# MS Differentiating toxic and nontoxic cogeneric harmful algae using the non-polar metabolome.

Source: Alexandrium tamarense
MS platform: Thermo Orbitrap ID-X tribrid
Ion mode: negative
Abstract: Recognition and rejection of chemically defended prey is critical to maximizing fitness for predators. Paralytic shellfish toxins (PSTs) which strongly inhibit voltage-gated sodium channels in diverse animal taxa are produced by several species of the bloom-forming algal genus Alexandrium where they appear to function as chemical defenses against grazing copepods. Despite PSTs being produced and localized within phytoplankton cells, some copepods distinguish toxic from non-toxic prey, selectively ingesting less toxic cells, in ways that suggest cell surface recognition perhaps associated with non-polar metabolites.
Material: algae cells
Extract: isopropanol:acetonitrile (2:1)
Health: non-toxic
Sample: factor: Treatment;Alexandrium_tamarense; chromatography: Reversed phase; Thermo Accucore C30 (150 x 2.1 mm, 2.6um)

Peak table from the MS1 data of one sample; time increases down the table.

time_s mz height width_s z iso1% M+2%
131 795.274 2.7e5 4 1 39 -
131 789.443 2.2e5 8 1 69 -
131 231.932 2.1e5 8 - - -
131 980.575 2.0e5 12 1 49 -
131 590.391 2.0e5 3 - - -
131 918.990 1.6e5 3 - - -
131 1781.983 1.3e5 3 - - -
131 564.344 1.1e5 4 - - -
131 985.499 9.0e4 14 - - -
132 737.415 4.5e5 7 1 44 -
132 739.431 4.2e5 4 - - -
132 655.421 3.3e5 4 1 35 -
132 439.274 2.8e5 3 - - -
132 945.522 2.5e5 6 1 70 -
132 753.410 2.0e5 3 - - -
132 943.507 1.7e5 8 - - -
132 905.528 1.5e5 2 - - -
132 1021.539 1.3e5 9 1 96 -
132 784.468 1.2e5 4 - - -
132 788.431 1.2e5 7 - - -
132 1726.069 1.2e5 3 - - -
132 616.362 1.1e5 2 - - -
132 738.480 9.2e4 6 - - -
132 674.412 4.3e5 3 1 35 -
132 369.207 3.1e5 4 - - -
132 173.435 2.1e5 15 - - -
132 880.543 2.0e5 14 - - -
132 751.347 1.9e5 3 - - -
132 997.494 1.6e5 6 1 71 -
132 390.268 1.6e5 3 - - -
132 725.459 1.5e5 3 - - -
132 413.339 1.5e5 5 - - -
132 786.516 1.2e5 2 - - -
132 1275.360 1.1e5 2 - - -
132 944.479 9.4e4 4 - - -
133 964.580 2.3e5 18 1 74 34
133 459.312 1.8e5 3 - - -
133 801.443 1.7e5 4 1 60 -
133 981.499 1.5e5 5 1 42 -
133 1059.515 1.5e5 6 1 85 -
